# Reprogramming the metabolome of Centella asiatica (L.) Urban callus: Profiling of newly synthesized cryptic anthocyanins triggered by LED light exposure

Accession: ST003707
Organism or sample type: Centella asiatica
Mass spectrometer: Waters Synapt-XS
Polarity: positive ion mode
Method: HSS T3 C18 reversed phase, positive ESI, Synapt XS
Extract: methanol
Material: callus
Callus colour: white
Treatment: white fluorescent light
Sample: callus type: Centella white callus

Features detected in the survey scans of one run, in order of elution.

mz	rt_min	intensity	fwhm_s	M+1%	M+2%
661.229	8.62	2.3e2	3	-	-
390.174	8.62	6.9e2	3	-	-
455.272	8.62	4.8e2	3	27	-
640.281	8.62	4.1e2	3	-	-
575.227	8.62	3.1e2	3	38	-
318.210	8.62	3.0e2	2	-	-
396.127	8.62	2.5e2	3	-	-
227.159	8.63	3.8e2	5	-	-
908.270	8.63	3.0e2	1	-	-
247.186	8.63	2.3e2	2	-	-
153.142	8.63	2.8e2	3	-	-
645.244	8.63	2.4e2	2	-	-
738.238	8.64	4.7e2	3	-	-
822.275	8.64	4.0e2	4	-	-
436.162	8.64	4.0e2	3	-	-
646.270	8.64	3.8e2	3	39	-
494.194	8.64	3.1e2	2	-	-
238.130	8.64	3.0e2	2	-	-
334.208	8.64	2.6e2	3	-	-
322.202	8.64	3.5e2	2	-	-
416.189	8.64	6.7e2	3	24	-
416.194	8.65	5.6e2	2	-	-
421.147	8.65	4.4e2	3	-	-
282.159	8.65	8.0e2	3	-	-
261.147	8.65	7.9e2	2	-	-
432.163	8.66	2.4e2	2	-	-
407.107	8.66	2.3e2	2	-	-
347.181	8.66	2.3e2	2	-	-
326.234	8.66	2.1e2	3	-	-
760.273	8.66	4.0e2	3	46	-
723.219	8.66	3.2e2	3	41	-
158.075	8.66	2.8e2	3	-	-
581.196	8.67	6.0e2	3	22	-
195.083	8.67	4.3e2	4	-	-
199.199	8.67	3.4e2	3	-	-
639.352	8.67	2.6e2	2	-	-
409.140	8.67	3.4e2	1	-	-
908.313	8.67	3.3e2	3	-	-
310.155	8.67	3.0e2	3	-	-
224.146	8.67	3.0e2	5	-	-
432.169	8.67	2.8e2	2	-	-
247.187	8.67	2.5e2	5	-	-
438.306	8.67	3.8e2	5	-	-
723.191	8.67	2.8e2	2	-	-
714.217	8.67	2.4e2	2	35	-
713.226	8.68	4.9e2	2	45	17
573.177	8.68	3.3e2	3	-	-
200.008	8.68	2.5e2	4	-	-
645.868	8.68	2.2e2	3	-	-
398.222	8.68	2.1e2	3	-	-
472.205	8.68	2.2e2	4	35	-
713.216	8.69	5.0e2	2	44	16
652.230	8.69	3.8e2	3	-	-
507.241	8.69	2.4e2	1	-	-
289.072	8.69	2.2e2	2	-	-
280.118	8.69	2.1e2	2	-	-
334.206	8.69	4.9e2	2	-	-
537.230	8.69	3.6e2	3	-	-
471.197	8.70	5.2e2	2	-	-
223.118	8.70	4.0e2	2	-	-
404.195	8.70	2.8e2	3	-	-
512.193	8.70	3.1e2	2	30	-
639.407	8.70	3.5e2	3	53	-
232.138	8.70	2.5e2	2	-	-
317.166	8.70	2.4e2	3	-	-
661.218	8.70	2.3e2	2	-	-
349.161	8.71	7.0e2	2	-	-
642.297	8.71	5.1e2	3	40	-
488.286	8.71	2.3e2	1	-	-
453.178	8.71	3.9e2	3	29	-
639.397	8.71	3.6e2	2	-	-
251.093	8.72	7.8e2	2	-	-
471.192	8.72	5.1e2	2	-	-
331.147	8.72	4.4e2	2	-	-
265.131	8.72	3.4e2	2	-	-
205.105	8.72	2.8e2	3	-	-
908.285	8.72	8.0e2	3	47	23
188.146	8.72	6.6e2	3	-	-
223.115	8.72	5.0e2	2	-	-
435.166	8.72	4.1e2	3	-	-
565.246	8.72	2.9e2	3	35	-
512.183	8.72	2.8e2	2	-	-
170.133	8.72	6.9e2	3	-	-
210.131	8.72	2.4e2	2	-	-
247.192	8.73	2.1e2	1	-	-
567.247	8.73	4.3e2	2	40	-
171.164	8.74	2.3e2	10	-	-
495.263	8.75	5.7e2	3	-	-
727.243	8.75	4.0e2	2	33	-
666.286	8.75	3.1e2	3	-	-
280.123	8.75	2.2e2	3	-	-
727.229	8.76	3.3e2	3	-	-
567.187	8.76	3.1e2	4	-	-
383.250	8.76	3.4e2	2	-	-
209.148	8.76	6.2e2	3	-	-
289.184	8.76	4.8e2	2	-	-
383.258	8.76	2.2e2	2	-	-
187.142	8.76	2.2e2	20	-	-
289.182	8.77	4.7e2	2	-	-
567.200	8.77	3.4e2	2	-	-
181.146	8.77	2.6e2	1	-	-
347.175	8.77	2.6e2	3	-	-
536.156	8.77	4.5e2	3	37	-
390.240	8.77	4.0e2	4	-	-
530.265	8.77	3.1e2	3	53	-
444.190	8.77	2.5e2	2	-	-
224.153	8.77	2.4e2	3	-	-
573.179	8.78	3.1e2	3	-	-
488.295	8.78	3.1e2	3	-	-
426.171	8.78	4.7e2	3	-	-
422.207	8.78	2.2e2	2	-	-
457.224	8.79	6.6e2	3	33	-
426.185	8.79	4.7e2	3	-	-
609.269	8.79	2.9e2	3	-	-
448.161	8.79	2.7e2	3	-	-
506.207	8.79	2.6e2	2	30	-
401.188	8.79	2.5e2	3	-	-
224.149	8.79	2.9e2	4	-	-
536.158	8.80	3.3e2	6	-	-
423.130	8.81	3.1e2	4	-	-
282.123	8.82	2.9e2	3	-	-
636.193	8.82	3.7e2	1	-	-
649.256	8.82	2.8e2	2	-	-
251.093	8.82	3.9e2	2	-	-
549.163	8.82	2.6e2	2	-	-
181.066	8.82	2.3e2	3	-	-
163.090	8.82	2.2e2	2	-	-
163.054	8.83	5.2e2	3	-	-
301.166	8.83	2.6e2	2	-	-
463.178	8.83	2.5e2	2	-	-
302.200	8.84	3.6e2	3	-	-
194.137	8.84	2.2e2	2	-	-
354.312	8.84	2.3e2	1	-	-
302.196	8.84	3.2e2	1	-	-
200.006	8.84	3.1e2	12	-	-
227.160	8.85	6.7e2	2	-	-
448.166	8.85	3.3e2	2	-	-
209.148	8.85	2.6e2	3	-	-
227.106	8.85	2.6e2	2	-	-
822.276	8.86	3.7e2	3	-	-
252.194	8.86	2.8e2	3	-	-
209.145	8.86	2.8e2	3	-	-
318.205	8.86	2.4e2	3	-	-
358.209	8.86	2.5e2	2	-	-
906.269	8.86	2.3e2	3	54	109
290.109	8.86	2.3e2	3	-	-
360.224	8.87	7.9e2	3	-	-
358.148	8.87	3.4e2	2	-	-
423.129	8.87	5.8e2	3	30	-
679.246	8.87	2.2e2	4	-	-
195.120	8.87	5.7e2	2	-	-
483.199	8.87	4.7e2	3	30	14
231.071	8.87	2.3e2	4	-	-
478.232	8.87	2.3e2	2	-	-
299.137	8.88	3.9e2	3	-	-
759.302	8.88	3.3e2	3	-	-
317.155	8.88	3.1e2	2	-	-
478.237	8.88	2.2e2	3	-	-
444.186	8.88	2.4e2	3	-	-
369.145	8.89	2.2e2	5	-	-
224.149	8.89	3.3e2	20	-	-
413.181	8.90	3.6e2	3	-	-
429.229	8.90	2.9e2	3	-	-
429.220	8.90	4.1e2	2	-	-
200.009	8.90	2.8e2	4	-	-
391.792	8.90	2.4e2	2	-	-
536.147	8.90	2.1e2	2	-	-
636.197	8.91	2.6e2	3	-	-
453.177	8.91	2.3e2	2	-	-
245.208	8.92	3.2e2	3	-	-
354.317	8.92	2.4e2	6	-	-
437.273	8.93	2.6e2	3	-	-
443.326	8.93	2.4e2	2	-	-
405.115	8.93	3.1e2	2	-	-
247.189	8.93	3.0e2	13	-	-
432.322	8.94	4.4e2	3	-	-
243.137	8.94	3.7e2	2	-	-
755.332	8.94	2.5e2	3	-	-
415.289	8.94	2.2e2	3	-	-
754.319	8.94	5.2e2	3	-	-
536.161	8.94	3.9e2	4	-	-
195.082	8.94	3.3e2	2	-	-
477.143	8.94	3.1e2	3	-	-
603.186	8.94	2.3e2	3	-	-
177.071	8.95	5.8e2	4	-	-
603.177	8.95	2.6e2	3	-	-
187.144	8.95	2.5e2	2	-	-
437.147	8.95	8.0e2	3	-	-
480.286	8.95	2.3e2	2	-	-
603.197	8.96	2.7e2	3	-	-
530.239	8.96	3.3e2	3	47	-
247.190	8.97	2.4e2	4	-	-
639.342	8.97	2.3e2	3	-	-
209.148	8.97	2.5e2	1	-	-
680.242	8.98	3.0e2	1	34	-
499.169	8.98	3.4e2	3	42	-
354.315	8.98	2.6e2	3	-	-
517.182	8.98	4.8e2	3	-	-
661.243	8.98	4.0e2	3	-	-
536.166	8.98	3.0e2	3	-	-
